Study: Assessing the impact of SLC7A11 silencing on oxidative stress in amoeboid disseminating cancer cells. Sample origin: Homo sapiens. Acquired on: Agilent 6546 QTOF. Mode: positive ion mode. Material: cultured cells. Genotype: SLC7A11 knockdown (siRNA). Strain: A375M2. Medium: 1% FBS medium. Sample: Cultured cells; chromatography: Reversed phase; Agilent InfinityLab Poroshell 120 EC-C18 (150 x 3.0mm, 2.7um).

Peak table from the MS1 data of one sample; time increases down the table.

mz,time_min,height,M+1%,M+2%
142.031,8.19,9.2e3,-,-
1085.188,8.19,8.9e3,51,-
1473.358,8.19,8.9e3,-,-
199.070,8.19,8.5e3,-,-
906.216,8.19,7.4e3,62,-
309.094,8.19,7.4e3,-,-
909.225,8.19,7.2e3,60,-
1495.335,8.19,6.6e3,-,-
1081.175,8.19,6.3e3,-,-
114.000,8.19,6.0e3,-,-
433.457,8.19,5.4e3,-,-
259.036,8.19,4.6e3,-,-
102.054,8.19,4.5e3,-,-
145.060,8.19,4.3e3,-,-
1102.160,8.19,4.2e3,-,-
376.115,8.21,1.5e4,21,-
213.535,8.21,1.4e4,29,-
195.112,8.21,1.3e4,-,-
477.315,8.21,1.0e4,-,-
649.046,8.21,9.2e3,-,-
267.091,8.21,8.9e3,-,-
247.073,8.21,6.4e3,-,-
236.046,8.21,5.8e3,-,-
1066.217,8.21,5.3e3,-,-
460.119,8.21,5.3e3,-,-
1277.127,8.21,5.2e3,-,-
269.066,8.21,3.8e3,-,-
684.993,8.23,9.2e3,-,-
277.117,8.23,6.8e3,-,-
259.106,8.23,5.5e3,-,-
263.099,8.23,5.5e3,-,-
998.971,8.23,3.9e3,-,-
477.100,8.24,1.9e4,-,-
428.827,8.24,1.8e4,-,-
669.026,8.24,1.6e4,21,21
653.061,8.24,1.6e4,25,-
844.988,8.24,1.1e4,28,-
860.956,8.24,9.8e3,-,-
100.075,8.24,9.3e3,-,-
807.040,8.24,9.0e3,33,-
252.143,8.24,7.5e3,-,-
343.000,8.24,7.2e3,-,-
675.044,8.24,6.5e3,-,-
248.064,8.24,6.1e3,-,-
829.024,8.24,6.0e3,-,-
866.970,8.24,5.7e3,-,-
691.010,8.24,5.7e3,-,-
829.012,8.24,4.5e3,-,-
846.972,8.24,4.0e3,-,-
851.004,8.24,3.9e3,-,-
384.769,8.26,1.1e4,62,-
255.019,8.26,4.4e3,-,-
197.989,8.28,1.6e4,-,-
441.329,8.28,8.0e3,-,-
537.183,8.28,6.0e3,-,-
1293.090,8.28,4.7e3,-,-
340.094,8.29,1.9e4,18,-
890.248,8.29,1.5e4,39,-
160.042,8.29,1.3e4,-,-
160.022,8.29,1.2e4,-,-
258.090,8.29,1.0e4,-,-
326.076,8.29,9.9e3,-,-
129.065,8.29,9.7e3,-,-
410.097,8.29,9.7e3,30,-
107.059,8.29,9.1e3,-,-
1511.302,8.29,8.2e3,67,-
153.065,8.29,7.9e3,-,-
233.057,8.29,7.9e3,-,-
364.115,8.29,7.8e3,-,-
433.486,8.29,7.2e3,-,-
433.434,8.29,6.6e3,-,-
185.037,8.29,6.5e3,-,-
398.097,8.29,6.3e3,-,-
156.011,8.29,6.0e3,-,-
1277.111,8.29,5.4e3,52,42
1239.168,8.29,5.4e3,-,-
187.052,8.29,5.3e3,-,-
925.192,8.29,5.2e3,-,-
108.044,8.29,5.1e3,-,-
112.021,8.29,5.0e3,-,-
609.100,8.29,4.5e3,-,-
342.041,8.29,4.3e3,-,-
1514.305,8.29,4.3e3,-,-
433.508,8.29,4.1e3,-,-
433.740,8.29,3.8e3,-,-
1063.207,8.31,1.7e4,43,39
130.049,8.31,1.6e4,-,-
1297.393,8.31,1.4e4,-,-
230.047,8.31,1.2e4,-,-
331.113,8.31,1.1e4,-,-
144.065,8.31,1.1e4,-,-
181.060,8.31,1.0e4,-,-
239.084,8.31,1.0e4,-,-
369.211,8.31,9.8e3,-,-
1335.340,8.31,9.1e3,-,-
1474.360,8.31,8.8e3,-,-
128.034,8.31,8.8e3,-,-
259.073,8.31,8.2e3,-,-
1044.231,8.31,7.5e3,-,-
1255.138,8.31,7.2e3,-,-
1082.177,8.31,6.9e3,45,-
1217.190,8.31,6.4e3,79,-
231.042,8.31,6.0e3,-,-
372.101,8.31,5.5e3,-,-
162.022,8.31,5.4e3,-,-
1319.366,8.31,5.4e3,-,-
1517.316,8.31,5.0e3,-,-
289.087,8.31,4.9e3,-,-
136.038,8.31,4.5e3,-,-
116.033,8.31,4.5e3,-,-
183.058,8.31,4.4e3,-,-
1496.334,8.31,4.4e3,-,-
278.081,8.31,4.3e3,-,-
823.009,8.33,1.8e4,33,-
650.049,8.33,1.1e4,-,-
1101.152,8.33,9.8e3,44,-
1036.918,8.34,4.7e3,-,-
499.081,8.36,6.4e3,-,-
866.982,8.36,6.3e3,-,-
493.065,8.36,5.4e3,-,-
1020.951,8.36,4.7e3,-,-
197.922,8.39,5.5e3,-,-
212.879,8.39,4.0e3,-,-
566.843,8.41,1.3e4,-,-
295.138,8.41,8.3e3,-,-
396.896,8.41,5.6e3,-,-
235.118,8.41,5.3e3,-,-
258.168,8.41,4.5e3,-,-
397.304,8.41,4.1e3,-,-
266.927,8.41,4.1e3,-,-
220.921,8.41,4.1e3,-,-
157.082,8.41,4.0e3,-,-
140.949,8.43,1.1e4,-,-
102.091,8.43,8.1e3,-,-
321.150,8.43,7.0e3,-,-
146.972,8.43,5.8e3,-,-
123.116,8.43,5.3e3,-,-
585.371,8.43,4.9e3,28,-
200.937,8.43,4.9e3,-,-
545.947,8.43,4.5e3,-,-
255.943,8.43,4.3e3,-,-
298.095,8.44,8.2e3,-,-
121.050,8.44,6.2e3,-,-
709.796,8.44,4.7e3,-,-
104.950,8.44,4.3e3,-,-
215.920,8.44,4.1e3,-,-
206.928,8.44,4.0e3,-,-
374.903,8.46,1.4e4,-,-
224.885,8.46,5.5e3,-,-
302.194,8.46,4.4e3,-,-
200.899,8.46,4.1e3,-,-
181.930,8.46,3.9e3,-,-
828.425,8.48,7.2e3,-,-
848.937,8.48,4.7e3,-,-
320.851,8.48,4.5e3,-,-
298.869,8.49,1.5e4,-,-
827.917,8.49,7.1e3,120,-
176.979,8.49,6.6e3,-,-
236.909,8.49,5.6e3,-,-
827.751,8.49,4.3e3,155,-
178.896,8.49,4.3e3,-,-
993.900,8.49,4.2e3,-,-
764.782,8.49,4.0e3,-,-
802.729,8.49,4.0e3,-,-
993.307,8.49,3.8e3,-,-
709.934,8.51,1.0e4,-,-
710.076,8.51,8.5e3,-,-
282.891,8.51,7.3e3,-,-
828.080,8.51,6.8e3,100,-
710.220,8.51,6.3e3,-,-
362.757,8.51,6.3e3,48,-
709.787,8.51,5.8e3,-,-
648.748,8.51,5.6e3,-,-
710.356,8.51,4.9e3,-,-
306.189,8.51,4.9e3,-,-
414.848,8.51,4.0e3,-,-
993.695,8.51,4.0e3,-,-
993.495,8.51,3.9e3,-,-
214.927,8.53,1.9e4,-,-
136.930,8.53,8.6e3,-,-
604.789,8.53,8.5e3,-,-
414.839,8.53,6.3e3,-,-
209.091,8.53,5.8e3,-,-
144.101,8.54,6.5e3,-,-
100.963,8.54,5.5e3,-,-
710.363,8.54,5.4e3,-,-
233.890,8.54,5.1e3,-,-
376.892,8.56,1.0e4,-,-
196.916,8.58,1.4e4,-,-
155.081,8.58,7.9e3,-,-
237.084,8.58,6.1e3,-,-
182.927,8.58,4.5e3,-,-
116.088,8.58,4.2e3,-,-
126.936,8.59,1.2e4,-,-
218.910,8.59,6.8e3,-,-
134.099,8.59,4.6e3,-,-
352.933,8.59,3.9e3,-,-
109.942,8.61,9.6e3,-,-
102.942,8.61,7.4e3,-,-
118.946,8.61,6.5e3,-,-
